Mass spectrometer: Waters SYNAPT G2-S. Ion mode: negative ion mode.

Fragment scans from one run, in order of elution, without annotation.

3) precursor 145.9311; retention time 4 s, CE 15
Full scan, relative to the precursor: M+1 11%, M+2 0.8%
abundant: 145.898

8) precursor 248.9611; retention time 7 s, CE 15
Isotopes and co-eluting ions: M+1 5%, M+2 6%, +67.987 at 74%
abundant: 132.905, 185.865

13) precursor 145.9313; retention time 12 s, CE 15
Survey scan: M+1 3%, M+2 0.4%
abundant: 78.594, 96.722

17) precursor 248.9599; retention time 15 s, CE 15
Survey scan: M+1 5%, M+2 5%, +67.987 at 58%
abundant: 59.558, 186.878

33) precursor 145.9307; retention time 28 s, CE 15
abundant: 55.020

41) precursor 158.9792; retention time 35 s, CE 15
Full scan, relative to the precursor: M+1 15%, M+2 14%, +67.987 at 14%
less abundant: 114.988, 115.988 | abundant: 70.999, 116.988

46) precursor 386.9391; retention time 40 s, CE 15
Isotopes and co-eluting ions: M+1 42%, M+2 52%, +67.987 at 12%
less abundant: 78.959, 92.929, 176.900, 238.889, 276.855, 296.857, 306.877, 322.836 | abundant: 260.873, 260.883

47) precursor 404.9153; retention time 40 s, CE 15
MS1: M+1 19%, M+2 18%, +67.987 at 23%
less abundant: 78.959, 176.900, 178.908, 276.854, 280.858, 316.818 | abundant: 92.928, 234.869, 236.865, 278.857

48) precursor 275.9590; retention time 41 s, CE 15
abundant: 70.999, 78.960, 79.956, 92.927, 94.926, 95.953, 133.887, 150.888, 170.896, 172.891

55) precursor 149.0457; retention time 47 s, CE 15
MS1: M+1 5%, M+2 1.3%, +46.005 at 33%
abundant: 96.959, 114.057, 115.111, 123.121, 124.154, 127.040, 129.021, 131.899, 137.150, 149.047

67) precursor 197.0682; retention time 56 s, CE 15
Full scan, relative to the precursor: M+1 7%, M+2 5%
low abundance: 78.958, 98.039, 136.182, 154.054 | less abundant: 96.962, 152.893, 154.048, 160.843 | abundant: 162.839, 164.837

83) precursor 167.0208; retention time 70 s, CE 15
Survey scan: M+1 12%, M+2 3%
abundant: 134.651

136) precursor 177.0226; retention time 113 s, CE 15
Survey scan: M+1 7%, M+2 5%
less abundant: 109.028, 136.040, 160.041, 177.021 | abundant: 107.037, 108.045, 110.026, 122.035, 135.031, 164.033

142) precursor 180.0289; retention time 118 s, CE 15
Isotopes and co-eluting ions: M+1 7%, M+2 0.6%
low abundance: 109.031, 123.009, 124.017, 137.051, 138.026, 149.027, 164.028, 180.032 | less abundant: 180.027 | abundant: 137.023

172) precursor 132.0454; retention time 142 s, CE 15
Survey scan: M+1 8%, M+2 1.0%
abundant: 115.017, 132.044

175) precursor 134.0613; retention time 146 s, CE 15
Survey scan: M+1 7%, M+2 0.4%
abundant: 89.040, 91.075, 105.926, 134.063

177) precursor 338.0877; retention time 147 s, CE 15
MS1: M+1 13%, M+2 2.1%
low abundance: 166.058, 244.071 | less abundant: 119.050, 134.062, 147.032, 162.032, 163.059, 188.073, 260.117 | abundant: 162.056

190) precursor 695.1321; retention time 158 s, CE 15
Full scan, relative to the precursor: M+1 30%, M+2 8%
low abundance: 154.996, 695.134 | less abundant: 359.057 | abundant: 358.054

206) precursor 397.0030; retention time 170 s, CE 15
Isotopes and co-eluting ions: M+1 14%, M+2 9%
low abundance: 79.958, 188.010, 189.003 | abundant: 107.050, 187.007

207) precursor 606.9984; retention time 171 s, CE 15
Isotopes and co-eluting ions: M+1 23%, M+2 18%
low abundance: 398.007 | less abundant: 107.050, 188.010, 397.003 | abundant: 187.007

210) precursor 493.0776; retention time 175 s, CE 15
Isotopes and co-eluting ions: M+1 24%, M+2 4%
low abundance: 85.029, 113.023, 188.006, 188.014, 275.199 | less abundant: 107.051, 193.036, 320.193 | abundant: 187.007, 319.191

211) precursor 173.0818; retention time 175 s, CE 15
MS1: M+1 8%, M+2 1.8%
abundant: 93.033, 126.060, 173.084

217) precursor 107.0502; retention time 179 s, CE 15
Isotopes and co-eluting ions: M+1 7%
abundant: 58.057, 77.040, 78.404, 80.257, 98.266, 107.052

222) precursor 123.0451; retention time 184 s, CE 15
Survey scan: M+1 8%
less abundant: 105.760, 121.029 | abundant: 123.048

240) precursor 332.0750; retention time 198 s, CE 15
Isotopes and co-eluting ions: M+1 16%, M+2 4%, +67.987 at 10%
less abundant: 100.934, 116.930, 147.048, 161.024, 231.114 | abundant: 145.061, 189.043, 220.099, 264.088, 267.133

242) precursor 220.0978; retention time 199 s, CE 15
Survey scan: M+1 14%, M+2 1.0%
abundant: 85.029, 116.052, 129.093, 147.045, 163.039, 164.020, 177.047, 177.052, 192.025, 201.036

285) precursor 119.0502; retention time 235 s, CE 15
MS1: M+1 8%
abundant: 65.159

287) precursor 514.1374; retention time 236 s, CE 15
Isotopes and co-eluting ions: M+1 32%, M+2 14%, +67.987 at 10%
low abundance: 159.045 | less abundant: 273.133, 514.136 | abundant: 272.129

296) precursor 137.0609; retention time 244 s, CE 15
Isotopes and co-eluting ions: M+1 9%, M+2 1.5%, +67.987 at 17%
abundant: 122.038, 137.063

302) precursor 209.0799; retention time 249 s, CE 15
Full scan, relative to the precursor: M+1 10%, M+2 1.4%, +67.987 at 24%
abundant: 70.939, 78.044, 108.055, 131.036, 149.095, 180.060, 182.040, 209.082

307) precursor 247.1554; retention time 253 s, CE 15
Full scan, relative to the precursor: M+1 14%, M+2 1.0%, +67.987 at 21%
abundant: 122.046, 159.922, 163.079, 165.056, 165.065, 167.057, 167.062, 167.147, 200.882, 210.085

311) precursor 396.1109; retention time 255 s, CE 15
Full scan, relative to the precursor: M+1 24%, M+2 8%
low abundance: 94.030, 141.092, 163.074, 181.084, 195.120, 210.084 | less abundant: 316.157 | abundant: 194.119, 209.078, 396.110

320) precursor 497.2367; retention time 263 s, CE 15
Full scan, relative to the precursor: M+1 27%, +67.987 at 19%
low abundance: 113.024 | less abundant: 322.209, 497.236 | abundant: 321.206

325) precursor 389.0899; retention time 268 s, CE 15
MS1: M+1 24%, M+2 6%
abundant: 165.016, 167.038, 169.121, 195.066, 196.070, 235.097, 327.062, 344.121, 345.158, 389.090

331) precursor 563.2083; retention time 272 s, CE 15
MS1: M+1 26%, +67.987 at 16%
less abundant: 113.025, 145.061, 270.152, 320.190, 320.199, 361.150, 495.221, 563.204 | abundant: 269.152, 319.190

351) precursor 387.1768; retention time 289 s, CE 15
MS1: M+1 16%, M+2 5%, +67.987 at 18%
less abundant: 166.028, 218.093 | abundant: 167.035, 180.043, 233.081, 235.096, 248.105, 250.119, 263.129, 319.189

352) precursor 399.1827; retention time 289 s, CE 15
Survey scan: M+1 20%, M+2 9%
low abundance: 130.085, 153.047, 159.099, 163.110, 165.130, 175.026, 215.834, 335.051, 345.156 | abundant: 399.183

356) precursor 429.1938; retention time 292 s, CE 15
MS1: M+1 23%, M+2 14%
low abundance: 96.960, 113.026, 218.094, 245.082, 248.098, 255.158, 257.166, 257.176, 345.074 | abundant: 429.193

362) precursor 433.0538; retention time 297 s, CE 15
abundant: 102.969, 176.019, 176.047, 220.090, 257.086, 257.177, 279.172, 345.124, 369.096, 390.156

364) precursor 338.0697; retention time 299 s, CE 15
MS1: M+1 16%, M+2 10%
low abundance: 146.038, 187.038 | less abundant: 159.044, 259.116 | abundant: 258.113

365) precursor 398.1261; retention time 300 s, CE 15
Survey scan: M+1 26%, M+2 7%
low abundance: 148.052, 161.060, 234.113 | less abundant: 217.085, 319.172 | abundant: 318.170, 398.125

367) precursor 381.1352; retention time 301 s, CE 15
low abundance: 79.957, 96.960, 116.012, 247.093, 259.186, 269.154, 277.061, 316.087 | less abundant: 185.099 | abundant: 381.137

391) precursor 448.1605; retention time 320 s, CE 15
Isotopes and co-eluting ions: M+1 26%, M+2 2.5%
low abundance: 174.960, 230.117, 271.195, 274.135, 448.159 | less abundant: 113.024, 159.046, 273.133 | abundant: 272.128

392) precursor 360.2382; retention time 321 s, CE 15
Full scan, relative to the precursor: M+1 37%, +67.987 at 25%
abundant: 59.013, 168.076, 180.916, 183.102, 185.122, 215.067, 228.129, 287.066, 315.100, 317.009

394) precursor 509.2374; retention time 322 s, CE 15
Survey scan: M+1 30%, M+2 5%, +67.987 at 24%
less abundant: 334.210 | abundant: 333.207

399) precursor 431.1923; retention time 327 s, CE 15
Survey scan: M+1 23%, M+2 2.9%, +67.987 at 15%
low abundance: 142.923, 239.920, 255.159, 339.084, 363.201, 364.972, 385.174, 414.187 | less abundant: 175.028 | abundant: 431.191

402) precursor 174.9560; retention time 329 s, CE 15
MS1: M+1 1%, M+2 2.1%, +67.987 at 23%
abundant: 99.924

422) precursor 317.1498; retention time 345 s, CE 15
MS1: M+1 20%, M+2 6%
abundant: 112.986, 135.913, 144.977, 168.940, 191.112, 203.076, 219.100, 219.104, 220.108, 253.146

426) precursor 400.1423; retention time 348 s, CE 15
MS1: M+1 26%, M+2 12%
less abundant: 123.045, 132.078, 153.008, 181.121, 203.145, 220.102, 236.125 | abundant: 219.101, 320.184, 400.145

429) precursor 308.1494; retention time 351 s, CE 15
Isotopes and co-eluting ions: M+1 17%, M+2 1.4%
low abundance: 134.069, 159.046, 209.080, 263.126 | less abundant: 130.087, 163.073 | abundant: 133.065

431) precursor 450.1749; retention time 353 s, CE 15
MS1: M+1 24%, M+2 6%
abundant: 188.084, 193.035, 231.101, 235.177, 273.207, 277.068, 323.125, 381.137, 383.170, 432.212

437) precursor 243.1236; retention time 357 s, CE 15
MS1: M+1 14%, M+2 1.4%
abundant: 80.964, 181.123, 185.095, 197.115, 199.134, 200.138, 204.076, 206.874, 226.875, 243.127

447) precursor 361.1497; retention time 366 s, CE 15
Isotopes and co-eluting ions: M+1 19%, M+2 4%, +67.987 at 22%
abundant: 133.062, 135.046, 176.036, 191.040, 239.077, 257.160, 269.141, 301.072, 316.126, 332.718

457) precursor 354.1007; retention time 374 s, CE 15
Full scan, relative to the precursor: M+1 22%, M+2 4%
low abundance: 153.113 | less abundant: 79.956, 121.029, 163.076, 233.154, 243.031, 243.065 | abundant: 152.108, 274.144, 354.101

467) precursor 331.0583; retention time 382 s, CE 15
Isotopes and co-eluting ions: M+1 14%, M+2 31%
abundant: 89.025, 97.028, 116.150, 123.041, 137.098, 143.051, 155.108, 168.108, 297.151, 317.177

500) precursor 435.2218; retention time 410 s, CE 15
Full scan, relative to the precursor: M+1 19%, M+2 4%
low abundance: 72.994, 141.128, 192.109, 217.120, 369.173 | less abundant: 85.028, 113.024, 193.034, 259.193 | abundant: 435.220

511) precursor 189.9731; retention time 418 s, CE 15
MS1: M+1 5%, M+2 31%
low abundance: 79.981, 126.998, 128.991 | less abundant: 126.994, 128.009 | abundant: 126.011, 189.973

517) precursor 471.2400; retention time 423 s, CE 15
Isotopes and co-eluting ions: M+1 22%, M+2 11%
low abundance: 177.166, 327.267, 343.265, 389.269, 415.022 | less abundant: 96.961 | abundant: 407.277, 471.241

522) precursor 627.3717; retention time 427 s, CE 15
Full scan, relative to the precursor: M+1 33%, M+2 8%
low abundance: 85.030, 113.024, 317.212, 357.278, 358.281, 401.300, 451.331, 561.230, 609.360 | abundant: 627.372

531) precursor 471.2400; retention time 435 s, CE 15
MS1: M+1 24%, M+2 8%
low abundance: 96.960 | abundant: 471.241

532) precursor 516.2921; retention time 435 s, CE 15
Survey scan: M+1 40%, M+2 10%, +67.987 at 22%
low abundance: 449.310, 516.289 | less abundant: 472.245 | abundant: 448.305, 471.239

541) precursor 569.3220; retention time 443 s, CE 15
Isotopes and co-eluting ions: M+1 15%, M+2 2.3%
low abundance: 85.029, 113.024, 175.025, 434.297, 506.321, 550.308 | less abundant: 391.284, 393.291 | abundant: 392.288, 569.322

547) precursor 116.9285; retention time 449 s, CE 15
low abundance: 83.930, 100.925 | less abundant: 116.930 | abundant: 99.926

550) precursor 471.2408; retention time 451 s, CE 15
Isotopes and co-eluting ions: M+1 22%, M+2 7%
low abundance: 96.960 | abundant: 471.241

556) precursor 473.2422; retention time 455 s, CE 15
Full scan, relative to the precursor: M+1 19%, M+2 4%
low abundance: 79.956, 98.955, 407.278 | less abundant: 96.960 | abundant: 473.242

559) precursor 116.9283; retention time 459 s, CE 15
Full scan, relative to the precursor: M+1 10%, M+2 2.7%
less abundant: 97.094, 100.924, 111.945 | abundant: 62.915, 64.887, 85.874, 97.123, 99.924, 99.928, 116.927

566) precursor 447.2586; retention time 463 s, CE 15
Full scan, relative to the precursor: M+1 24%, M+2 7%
abundant: 78.950, 249.819, 262.151, 279.089, 285.804, 356.832, 387.250, 403.269, 407.006, 447.257

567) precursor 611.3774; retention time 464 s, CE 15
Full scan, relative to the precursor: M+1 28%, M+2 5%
low abundance: 245.118, 411.038, 436.816, 445.172, 521.181, 526.174, 565.602, 580.419, 599.933 | abundant: 611.378

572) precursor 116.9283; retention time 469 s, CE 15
low abundance: 70.023 | less abundant: 116.928, 116.931 | abundant: 99.926

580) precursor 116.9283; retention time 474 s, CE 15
less abundant: 99.922 | abundant: 99.928, 116.929

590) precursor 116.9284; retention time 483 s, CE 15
less abundant: 56.425, 84.934 | abundant: 99.926, 116.929

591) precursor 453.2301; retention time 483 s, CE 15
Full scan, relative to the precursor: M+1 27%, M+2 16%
low abundance: 112.987, 126.063, 218.166, 219.138, 221.067, 251.198, 331.260, 407.282 | less abundant: 96.960 | abundant: 453.229

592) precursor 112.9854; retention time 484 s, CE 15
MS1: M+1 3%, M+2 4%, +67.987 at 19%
low abundance: 100.122 | less abundant: 97.931 | abundant: 99.925, 99.931

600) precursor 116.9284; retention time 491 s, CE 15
low abundance: 53.027, 100.095, 101.921 | less abundant: 100.925 | abundant: 99.925, 116.928

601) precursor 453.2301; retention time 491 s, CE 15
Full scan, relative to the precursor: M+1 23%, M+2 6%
low abundance: 408.285 | less abundant: 159.061, 192.914, 206.896, 247.008, 255.236, 389.265, 393.293 | abundant: 96.960, 453.228

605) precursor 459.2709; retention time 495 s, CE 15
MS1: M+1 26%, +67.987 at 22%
abundant: 98.956, 116.927, 146.942, 325.185, 337.186, 346.279, 391.286, 392.290, 401.231, 459.275

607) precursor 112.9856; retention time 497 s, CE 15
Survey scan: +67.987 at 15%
abundant: 99.924

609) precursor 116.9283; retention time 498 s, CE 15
low abundance: 70.987, 100.928, 102.924 | less abundant: 101.931 | abundant: 99.925, 116.930

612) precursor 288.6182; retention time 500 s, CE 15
less abundant: 100.932, 100.939, 106.982, 124.008, 161.021, 169.986, 243.197 | abundant: 160.086, 197.192

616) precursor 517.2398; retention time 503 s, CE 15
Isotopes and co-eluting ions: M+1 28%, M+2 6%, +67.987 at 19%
low abundance: 431.240, 438.003, 451.262, 481.715, 517.237 | less abundant: 450.255 | abundant: 449.253

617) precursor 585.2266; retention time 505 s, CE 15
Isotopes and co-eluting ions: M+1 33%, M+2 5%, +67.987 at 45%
abundant: 57.033, 125.025, 151.172, 155.951, 270.803, 276.840, 295.807, 348.395, 384.799, 520.772

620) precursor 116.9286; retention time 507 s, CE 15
less abundant: 52.934, 100.927 | abundant: 99.926, 116.930

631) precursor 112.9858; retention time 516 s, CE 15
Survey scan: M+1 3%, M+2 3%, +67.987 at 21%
less abundant: 100.011 | abundant: 99.925

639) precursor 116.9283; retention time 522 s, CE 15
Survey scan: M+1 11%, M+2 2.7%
low abundance: 59.072, 74.053, 92.113, 100.122 | less abundant: 100.925, 111.861 | abundant: 99.926, 116.928

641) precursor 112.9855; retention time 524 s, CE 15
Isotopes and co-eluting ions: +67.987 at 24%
less abundant: 74.897, 92.461 | abundant: 99.926

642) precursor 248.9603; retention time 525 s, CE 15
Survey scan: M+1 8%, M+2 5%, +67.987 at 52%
abundant: 81.114, 161.864, 161.887, 223.075

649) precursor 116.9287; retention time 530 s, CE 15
low abundance: 100.924, 114.858 | less abundant: 83.930, 86.056, 88.122, 116.928 | abundant: 99.927

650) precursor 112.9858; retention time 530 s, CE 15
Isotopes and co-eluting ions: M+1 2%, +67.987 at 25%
low abundance: 100.537 | abundant: 99.926

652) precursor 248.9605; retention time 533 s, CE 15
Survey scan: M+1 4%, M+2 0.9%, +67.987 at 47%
abundant: 86.074, 140.866, 159.895, 211.101

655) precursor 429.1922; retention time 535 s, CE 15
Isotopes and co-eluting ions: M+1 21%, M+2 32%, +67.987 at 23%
abundant: 71.014, 143.896, 149.022, 152.995, 167.015, 188.985, 229.972, 273.775, 300.041, 345.806

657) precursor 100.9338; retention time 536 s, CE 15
abundant: 99.924, 100.925, 100.932

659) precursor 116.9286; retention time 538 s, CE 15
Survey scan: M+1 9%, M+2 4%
less abundant: 70.093, 70.984, 101.022, 102.930, 104.973, 112.963 | abundant: 99.925, 100.925, 112.859, 116.930

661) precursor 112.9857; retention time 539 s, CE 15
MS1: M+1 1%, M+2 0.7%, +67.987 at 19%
less abundant: 97.932 | abundant: 71.052, 99.925, 100.138

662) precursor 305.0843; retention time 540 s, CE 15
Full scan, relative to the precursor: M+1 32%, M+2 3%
abundant: 100.932, 149.101, 155.140, 168.080, 171.140, 194.070, 196.019, 209.028, 210.034, 237.831

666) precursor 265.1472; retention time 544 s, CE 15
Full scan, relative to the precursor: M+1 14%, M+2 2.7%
less abundant: 96.959, 199.843, 200.858, 205.942, 228.835 | abundant: 99.923, 153.055, 178.050, 233.157, 265.144

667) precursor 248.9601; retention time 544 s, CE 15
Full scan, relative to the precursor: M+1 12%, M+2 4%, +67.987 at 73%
abundant: 92.642, 138.840, 206.163, 235.093

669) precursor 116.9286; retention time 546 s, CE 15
low abundance: 58.935 | less abundant: 57.053, 100.925 | abundant: 99.927, 116.929

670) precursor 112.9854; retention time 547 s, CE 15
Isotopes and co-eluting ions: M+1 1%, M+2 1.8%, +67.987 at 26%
abundant: 81.877, 99.927

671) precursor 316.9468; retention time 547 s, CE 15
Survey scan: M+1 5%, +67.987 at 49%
abundant: 136.895, 208.866, 228.891, 237.063, 249.158, 253.122, 277.225

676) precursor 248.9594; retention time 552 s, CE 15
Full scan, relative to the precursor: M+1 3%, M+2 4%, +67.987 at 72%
abundant: 157.053, 171.030, 232.831

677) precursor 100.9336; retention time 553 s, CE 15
abundant: 52.845

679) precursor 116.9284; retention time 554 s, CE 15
low abundance: 54.928, 74.958, 81.034, 100.923, 101.923, 104.887 | less abundant: 100.928, 116.928 | abundant: 99.926

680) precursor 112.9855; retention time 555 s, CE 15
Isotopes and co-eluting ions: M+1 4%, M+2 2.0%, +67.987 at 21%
less abundant: 52.490 | abundant: 58.478, 99.924

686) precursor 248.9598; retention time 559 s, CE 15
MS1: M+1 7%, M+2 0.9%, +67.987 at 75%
abundant: 146.909, 165.042, 191.729

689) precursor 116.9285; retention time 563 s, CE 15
low abundance: 69.027, 88.875, 89.068 | less abundant: 58.985, 74.016, 75.947, 84.918, 110.995 | abundant: 99.926, 116.928

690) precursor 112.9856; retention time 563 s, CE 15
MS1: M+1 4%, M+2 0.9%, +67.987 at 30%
less abundant: 97.931, 100.137, 103.896 | abundant: 99.925

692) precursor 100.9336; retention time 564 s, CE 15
abundant: 83.934, 100.934

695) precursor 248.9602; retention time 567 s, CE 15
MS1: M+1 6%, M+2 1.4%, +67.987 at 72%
abundant: 99.927, 122.031, 125.027, 154.197, 159.891, 164.074, 222.060

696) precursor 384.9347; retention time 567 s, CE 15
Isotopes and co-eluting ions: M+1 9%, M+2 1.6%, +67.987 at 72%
abundant: 112.985, 116.927, 127.042, 143.033, 166.871, 167.863, 174.970, 206.899, 323.722, 339.199

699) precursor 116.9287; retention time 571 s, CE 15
low abundance: 59.971, 60.935, 73.926, 74.068, 79.917, 94.891, 103.081, 116.930 | less abundant: 112.068 | abundant: 99.926

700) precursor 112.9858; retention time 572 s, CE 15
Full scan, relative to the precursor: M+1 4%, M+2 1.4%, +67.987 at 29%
less abundant: 73.954, 100.929 | abundant: 99.925, 100.017

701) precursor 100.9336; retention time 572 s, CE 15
abundant: 53.959

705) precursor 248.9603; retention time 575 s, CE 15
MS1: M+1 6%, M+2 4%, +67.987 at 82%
abundant: 81.977, 112.979, 116.929, 117.930, 141.094, 150.049, 165.872

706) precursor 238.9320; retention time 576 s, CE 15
less abundant: 150.057, 171.074, 195.141 | abundant: 99.927, 115.921, 133.015, 133.067, 155.954, 162.054, 207.040

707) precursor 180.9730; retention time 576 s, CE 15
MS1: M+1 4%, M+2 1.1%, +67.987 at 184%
abundant: 87.972, 89.523, 93.622, 122.026, 161.893

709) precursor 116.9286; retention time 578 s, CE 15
less abundant: 55.998, 57.909, 63.086, 91.966, 92.973, 96.940, 100.928, 111.854 | abundant: 99.926, 116.929

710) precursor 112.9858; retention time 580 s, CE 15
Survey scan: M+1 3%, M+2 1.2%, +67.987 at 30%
abundant: 51.652, 79.233, 87.967, 99.925

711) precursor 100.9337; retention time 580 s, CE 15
abundant: 83.930
